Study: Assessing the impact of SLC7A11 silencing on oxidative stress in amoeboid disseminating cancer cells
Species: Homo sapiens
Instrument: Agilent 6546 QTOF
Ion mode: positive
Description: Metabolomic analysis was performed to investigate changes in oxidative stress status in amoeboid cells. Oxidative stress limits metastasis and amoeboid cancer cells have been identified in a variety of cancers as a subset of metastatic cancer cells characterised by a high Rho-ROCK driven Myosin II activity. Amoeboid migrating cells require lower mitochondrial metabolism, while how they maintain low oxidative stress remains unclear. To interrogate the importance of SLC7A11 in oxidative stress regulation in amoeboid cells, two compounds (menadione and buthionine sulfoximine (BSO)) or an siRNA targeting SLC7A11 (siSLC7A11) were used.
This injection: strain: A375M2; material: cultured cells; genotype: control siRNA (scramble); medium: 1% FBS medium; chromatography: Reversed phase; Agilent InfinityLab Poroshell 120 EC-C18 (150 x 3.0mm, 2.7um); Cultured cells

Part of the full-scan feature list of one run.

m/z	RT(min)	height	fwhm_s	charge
984.708	10.58	3.1e3	49	-
295.150	10.58	3.0e3	5	-
994.666	10.58	3.0e3	22	-
472.798	10.60	2.9e3	7	-
1065.596	10.60	2.6e3	12	-
956.713	10.60	2.6e3	5	-
158.968	10.62	6.9e3	99	-
616.821	10.62	3.6e3	83	-
775.357	10.62	3.2e3	7	-
369.180	10.62	3.0e3	6	-
919.704	10.62	2.8e3	21	-
840.688	10.63	3.7e3	14	-
792.785	10.63	3.3e3	26	-
924.782	10.63	2.9e3	14	-
922.018	10.63	2.9e3	6	-
588.407	10.63	2.8e3	9	-
834.998	10.65	3.2e3	6	-
437.231	10.65	2.9e3	8	-
862.654	10.65	2.8e3	20	-
854.003	10.65	2.6e3	16	-
236.910	10.67	5.6e3	24	-
412.878	10.67	3.6e3	6	-
912.648	10.67	3.1e3	9	-
890.662	10.67	2.7e3	44	-
550.880	10.67	2.7e3	23	-
748.825	10.67	2.6e3	18	-
789.441	10.68	5.6e3	6	-
546.795	10.68	3.6e3	28	-
120.953	10.68	3.5e3	21	-
1074.063	10.68	2.9e3	9	-
1131.566	10.70	3.3e3	18	-
890.666	10.70	3.2e3	22	-
280.862	10.70	3.0e3	31	-
934.630	10.70	3.0e3	9	-
854.085	10.72	3.7e3	26	-
185.892	10.72	3.3e3	14	-
1038.628	10.72	3.3e3	15	-
642.739	10.73	4.8e3	27	-
414.849	10.73	3.8e3	16	-
934.617	10.73	3.2e3	8	-
392.885	10.73	2.7e3	5	-
572.863	10.75	3.6e3	13	-
428.229	10.77	6.3e3	4	-
434.861	10.77	3.3e3	14	-
211.143	10.77	3.2e3	4	-
304.874	10.78	3.6e3	32	-
918.655	10.78	3.0e3	15	-
524.813	10.78	3.0e3	14	-
466.776	10.78	2.7e3	8	-
857.573	10.78	2.7e3	11	-
197.910	10.78	2.6e3	22	-
366.857	10.78	2.6e3	11	-
265.104	10.80	5.1e3	12	-
462.841	10.80	4.7e3	67	-
226.898	10.80	3.5e3	7	-
420.857	10.80	3.4e3	19	-
348.850	10.80	3.1e3	89	-
479.244	10.80	2.8e3	4	-
1044.636	10.82	2.9e3	9	-
241.964	10.82	2.6e3	18	-
764.785	10.83	4.5e3	73	-
394.873	10.83	3.0e3	9	-
594.843	10.85	3.8e3	5	-
512.780	10.85	3.4e3	72	-
356.891	10.87	3.7e3	44	-
550.872	10.87	3.0e3	11	-
518.789	10.87	2.6e3	9	-
390.895	10.88	7.3e3	9	-
874.701	10.88	3.0e3	16	-
437.234	10.88	2.9e3	17	-
204.038	10.88	2.8e3	22	-
216.921	10.90	4.5e3	21	-
698.735	10.90	2.9e3	52	-
890.653	10.90	2.9e3	12	-
770.802	10.90	2.8e3	37	-
236.887	10.90	2.8e3	11	-
840.668	10.90	2.7e3	13	-
396.886	10.94	6.6e3	16	-
478.807	10.94	4.7e3	71	-
225.902	10.94	3.4e3	26	-
642.737	10.95	4.2e3	54	-
211.143	10.95	4.1e3	5	-
818.698	10.95	3.7e3	59	-
572.857	10.99	4.9e3	38	-
440.851	10.99	4.1e3	7	-
929.849	10.99	3.6e3	12	-
962.730	11.00	4.2e3	35	-
830.730	11.00	3.4e3	16	-
1082.246	11.02	4.5e3	5	-
978.692	11.02	4.2e3	19	-
933.473	11.02	3.8e3	9	-
968.750	11.02	3.7e3	12	-
1006.701	11.02	3.6e3	28	-
1022.656	11.02	3.2e3	61	-
808.751	11.04	4.9e3	53	-
968.321	11.04	4.5e3	11	-
920.111	11.04	4.4e3	8	-
1016.649	11.04	4.4e3	16	-
786.773	11.04	4.3e3	20	-
968.280	11.04	3.5e3	10	-
1022.227	11.05	4.9e3	10	-
396.897	11.07	6.5e3	16	-
802.733	11.07	4.7e3	56	-
824.711	11.07	4.7e3	86	-
968.478	11.07	4.0e3	18	-
808.751	11.07	3.4e3	39	-
968.501	11.07	3.3e3	7	-
1084.581	11.07	2.8e3	9	-
676.751	11.09	4.5e3	44	-
877.389	11.09	4.2e3	6	-
830.735	11.09	3.6e3	27	-
1022.176	11.10	7.0e3	11	-
1022.396	11.10	5.1e3	10	-
846.701	11.10	4.2e3	77	-
1022.005	11.10	4.1e3	8	3
968.487	11.10	3.9e3	10	-
1082.361	11.10	3.8e3	12	-
969.657	11.10	2.9e3	9	-
374.916	11.12	7.1e3	90	-
1022.118	11.12	4.5e3	13	-
934.622	11.12	4.4e3	28	-
1022.286	11.12	3.9e3	20	-
846.691	11.12	3.8e3	44	-
920.070	11.12	3.8e3	7	-
198.962	11.12	3.7e3	38	-
962.742	11.12	3.6e3	13	-
824.719	11.14	5.1e3	51	-
818.701	11.14	2.7e3	7	-
550.872	11.15	3.4e3	7	-
594.845	11.15	3.3e3	8	-
236.909	11.17	6.1e3	9	-
968.588	11.17	4.9e3	19	-
890.661	11.17	4.3e3	22	-
1022.298	11.17	3.7e3	9	-
1024.337	11.17	3.6e3	7	-
984.709	11.17	3.1e3	12	-
969.535	11.19	3.0e3	9	-
281.173	11.20	6.2e3	4	-
1024.506	11.20	5.4e3	19	-
305.156	11.20	4.2e3	75	-
594.841	11.20	3.7e3	53	-
1024.572	11.22	4.4e3	6	-
317.192	11.22	4.3e3	16	-
984.719	11.22	3.3e3	8	-
786.764	11.24	4.5e3	144	-
764.792	11.24	4.4e3	23	-
928.605	11.24	4.4e3	12	-
975.052	11.24	4.4e3	5	-
1082.534	11.24	3.9e3	10	-
206.928	11.24	3.4e3	10	-
616.820	11.24	3.0e3	9	-
229.121	11.24	3.0e3	5	-
1082.248	11.24	2.7e3	7	3
923.002	11.25	4.4e3	5	-
896.679	11.25	3.2e3	17	-
1024.561	11.27	5.1e3	15	-
271.151	11.27	4.2e3	13	-
1022.666	11.27	4.2e3	26	-
420.854	11.27	3.6e3	17	-
1084.776	11.27	3.5e3	7	-
977.583	11.27	3.4e3	13	-
1024.674	11.27	3.3e3	16	-
572.855	11.29	3.4e3	7	-
320.852	11.30	6.7e3	368	-
922.004	11.32	6.7e3	28	-
266.927	11.32	4.1e3	32	-
182.927	11.32	3.8e3	7	-
146.972	11.32	2.9e3	4	-
1024.617	11.34	4.5e3	15	-
962.730	11.34	3.8e3	9	-
202.179	11.34	3.5e3	12	-
1066.618	11.34	2.8e3	13	-
922.005	11.35	6.9e3	37	-
808.756	11.35	4.6e3	6	-
1160.509	11.35	3.1e3	8	-
626.770	11.37	7.2e3	65	-
1160.570	11.37	3.6e3	17	-
852.712	11.37	3.3e3	11	-
416.834	11.37	3.2e3	16	-
1024.630	11.37	2.9e3	23	-
616.816	11.39	3.8e3	9	-
1022.179	11.39	3.6e3	17	-
1031.776	11.40	4.0e3	9	-
830.727	11.40	3.9e3	29	-
1024.450	11.40	3.4e3	6	-
199.941	11.40	3.2e3	15	-
181.930	11.40	2.9e3	6	-
1022.240	11.42	3.9e3	12	-
375.040	11.44	6.6e3	8	-
676.745	11.44	4.1e3	9	-
295.150	11.44	3.6e3	12	-
229.140	11.45	4.0e3	21	-
414.847	11.45	3.5e3	7	-
638.801	11.45	2.8e3	7	-
376.901	11.47	4.8e3	21	-
224.886	11.47	3.9e3	19	-
984.697	11.47	3.2e3	8	-
1160.699	11.50	3.3e3	6	-
764.786	11.52	5.4e3	30	-
124.086	11.52	4.2e3	35	-
